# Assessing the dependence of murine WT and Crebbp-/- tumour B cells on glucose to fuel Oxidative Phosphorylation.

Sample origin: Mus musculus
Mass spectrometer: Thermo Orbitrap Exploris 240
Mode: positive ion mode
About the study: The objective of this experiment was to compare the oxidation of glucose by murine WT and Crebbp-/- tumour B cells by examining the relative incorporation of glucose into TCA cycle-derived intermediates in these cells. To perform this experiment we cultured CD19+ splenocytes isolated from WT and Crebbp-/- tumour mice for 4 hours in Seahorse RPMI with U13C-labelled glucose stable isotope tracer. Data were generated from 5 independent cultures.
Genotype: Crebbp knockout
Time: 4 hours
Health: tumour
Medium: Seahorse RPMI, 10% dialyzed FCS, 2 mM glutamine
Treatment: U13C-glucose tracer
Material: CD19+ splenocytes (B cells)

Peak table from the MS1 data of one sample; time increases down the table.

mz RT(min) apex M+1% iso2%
299.160 2.62 1.0e5 - -
217.107 2.62 1.0e5 - -
216.159 2.62 1.0e5 - -
268.154 2.62 9.8e4 - -
211.133 2.62 9.6e4 - -
200.128 2.62 9.3e4 - -
197.117 2.62 9.2e4 - -
272.186 2.62 8.5e4 - -
181.122 2.62 8.4e4 - -
277.155 2.62 8.1e4 - -
329.280 2.62 7.8e4 - -
340.358 2.62 7.3e4 - -
330.264 2.62 7.2e4 - -
294.134 2.62 6.9e4 - -
243.134 2.62 6.9e4 - -
188.092 2.63 8.5e5 - -
113.071 2.63 3.4e5 - -
86.060 2.63 3.1e5 - -
315.301 2.63 2.6e5 23 -
505.222 2.63 1.2e5 - -
168.065 2.63 8.7e4 - -
229.061 2.65 8.9e4 - -
440.149 2.65 5.9e4 - -
170.081 2.66 1.0e6 13 -
246.170 2.66 4.5e5 - -
332.331 2.66 4.1e5 28 -
194.085 2.68 8.0e5 - -
430.389 2.68 8.7e4 - -
198.124 2.68 7.1e4 - -
280.121 2.70 3.2e5 12 -
152.071 2.70 8.6e4 - -
419.316 2.70 6.2e4 - -
144.982 2.73 1.0e5 - -
150.113 2.73 7.1e4 - -
118.123 2.73 5.3e4 - -
103.087 2.74 9.3e5 - -
124.087 2.74 3.5e5 - -
126.103 2.74 1.4e5 - -
136.087 2.74 5.4e4 - -
284.331 2.76 5.6e4 - -
656.253 2.77 3.3e5 23 12
212.106 2.77 9.5e4 - -
402.358 2.77 5.3e4 - -
445.667 2.79 9.5e4 - -
239.164 2.79 6.7e4 - -
152.047 2.79 5.9e4 - -
212.088 2.80 2.9e5 - -
339.621 2.80 2.6e5 28 -
461.139 2.80 8.6e4 - -
304.300 2.82 8.7e5 24 -
212.090 2.82 2.5e5 - -
212.089 2.88 3.4e5 - -
232.154 2.90 8.4e5 12 -
550.709 2.90 1.2e5 - -
194.085 2.91 7.7e5 - -
212.033 2.91 6.2e4 - -
406.203 2.91 6.0e4 - -
166.975 2.91 5.7e4 - -
467.147 2.93 6.4e4 - -
364.342 2.93 5.1e4 - -
194.118 2.94 8.4e5 - -
180.066 2.94 2.3e5 - -
339.170 2.94 6.4e4 - -
242.100 2.96 1.4e5 - -
616.288 2.98 5.1e4 - -
150.113 2.99 1.0e5 - -
256.059 2.99 7.4e4 - -
178.123 3.01 4.2e5 - -
634.271 3.01 5.5e4 - -
194.085 3.10 8.3e5 - -
124.087 3.10 6.1e5 - -
101.071 3.10 3.1e5 - -
87.055 3.10 9.4e4 - -
479.192 3.12 3.6e5 - -
484.209 3.12 1.3e5 43 -
268.104 3.13 7.9e5 12 8
273.121 3.13 2.9e5 31 15
118.086 3.15 5.4e5 - -
162.076 3.15 1.2e5 - -
157.170 3.18 9.0e4 - -
480.196 3.18 6.8e4 - -
194.085 3.19 8.1e5 - -
215.094 3.23 1.5e5 - -
194.118 3.26 8.0e5 - -
401.195 3.27 5.1e4 - -
136.062 3.30 2.0e5 - -
212.137 3.30 5.7e4 - -
124.087 3.35 4.6e5 - -
101.071 3.35 2.0e5 - -
215.094 3.37 1.3e5 - -
167.107 3.37 5.4e4 - -
210.134 3.37 5.3e4 - -
103.087 3.38 8.5e5 - -
110.071 3.38 1.2e5 - -
140.082 3.38 5.4e4 - -
95.061 3.40 9.3e5 - -
114.055 3.40 1.4e5 - -
132.066 3.41 1.0e5 - -
645.127 3.43 6.0e4 - -
258.120 3.45 1.7e5 24 19
263.075 3.45 1.3e5 20 -
223.083 3.46 1.4e5 - -
325.154 3.46 7.7e4 - -
220.073 3.46 5.3e4 - -
98.071 3.48 5.7e5 - -
85.076 3.48 5.2e5 - -
114.066 3.48 3.7e5 - -
103.087 3.48 3.5e5 - -
124.087 3.48 2.4e5 - -
205.072 3.48 7.5e4 - -
255.110 3.49 6.0e4 - -
166.072 3.54 6.6e4 - -
220.145 3.55 1.4e5 - -
192.105 3.57 6.3e4 - -
212.089 3.60 2.8e5 - -
167.091 3.62 7.7e4 - -
204.118 3.62 5.3e4 - -
149.060 3.63 9.1e4 - -
120.081 3.65 7.5e5 8 -
150.128 3.65 4.9e5 - -
377.174 3.65 1.8e5 - -
416.028 3.65 7.3e4 - -
194.118 3.66 8.8e5 - -
189.073 3.66 2.9e5 - -
215.094 3.66 1.4e5 - -
97.040 3.66 5.9e4 - -
204.117 3.68 5.7e4 - -
212.052 3.69 5.5e4 - -
548.297 3.71 8.9e4 - -
226.082 3.71 7.6e4 - -
405.190 3.71 5.6e4 - -
95.061 3.73 9.9e5 - -
404.185 3.73 1.1e5 - -
277.199 3.73 5.1e4 - -
319.055 3.74 9.5e4 - -
150.128 3.77 4.5e5 - -
212.090 3.77 2.8e5 - -
530.143 3.79 6.5e4 - -
298.115 3.82 5.7e4 - -
188.128 3.82 5.2e4 - -
246.134 3.85 1.0e5 - -
212.138 3.87 5.5e4 - -
95.061 3.88 9.7e5 - -
194.118 3.90 8.1e5 - -
212.089 3.90 2.9e5 - -
103.087 3.91 8.9e5 - -
98.071 3.91 3.6e5 - -
101.071 3.91 2.4e5 - -
564.214 3.93 5.4e4 - -
362.086 3.94 2.7e5 - -
367.103 3.94 1.3e5 - -
239.097 3.96 7.4e4 - -
267.195 3.96 5.4e4 - -
573.174 3.98 3.0e5 26 14
327.008 3.98 9.3e4 - -
137.046 3.99 7.2e4 - -
494.158 3.99 5.8e4 - -
251.201 3.99 5.1e4 - -
578.191 4.01 1.5e5 42 -
600.185 4.01 1.0e5 - -
654.127 4.01 5.0e4 - -
262.091 4.02 1.5e5 - -
204.131 4.02 7.2e4 - -
147.092 4.04 9.8e5 - -
88.076 4.04 2.3e5 - -
283.070 4.04 9.8e4 - -
432.183 4.05 1.3e5 - -
240.103 4.05 1.2e5 - -
511.108 4.05 7.2e4 - -
500.190 4.05 6.5e4 - -
194.118 4.07 9.7e5 - -
472.176 4.07 7.3e5 17 9
409.212 4.07 5.0e5 19 -
683.264 4.07 2.9e5 33 -
124.087 4.07 2.4e5 - -
710.275 4.07 2.4e5 28 -
215.094 4.07 1.6e5 - -
688.293 4.07 1.3e5 33 -
240.106 4.07 1.3e5 - -
263.084 4.07 9.7e4 - -
140.082 4.07 6.8e4 - -
272.222 4.07 5.1e4 - -
85.076 4.08 1.0e6 - -
103.087 4.08 7.6e5 - -
98.071 4.08 6.8e5 - -
101.071 4.08 1.7e5 - -
661.282 4.08 1.0e5 - -
737.286 4.08 6.4e4 - -
577.720 4.08 6.0e4 - -
439.186 4.08 5.6e4 - -
499.187 4.10 3.3e5 - -
277.062 4.10 2.4e5 - -
344.165 4.10 7.2e4 - -
715.304 4.10 6.3e4 - -
228.098 4.11 6.8e4 - -
119.070 4.11 5.6e4 - -
112.051 4.13 2.6e5 - -
343.173 4.13 1.7e5 - -
144.102 4.13 8.0e4 - -
233.115 4.13 6.3e4 - -
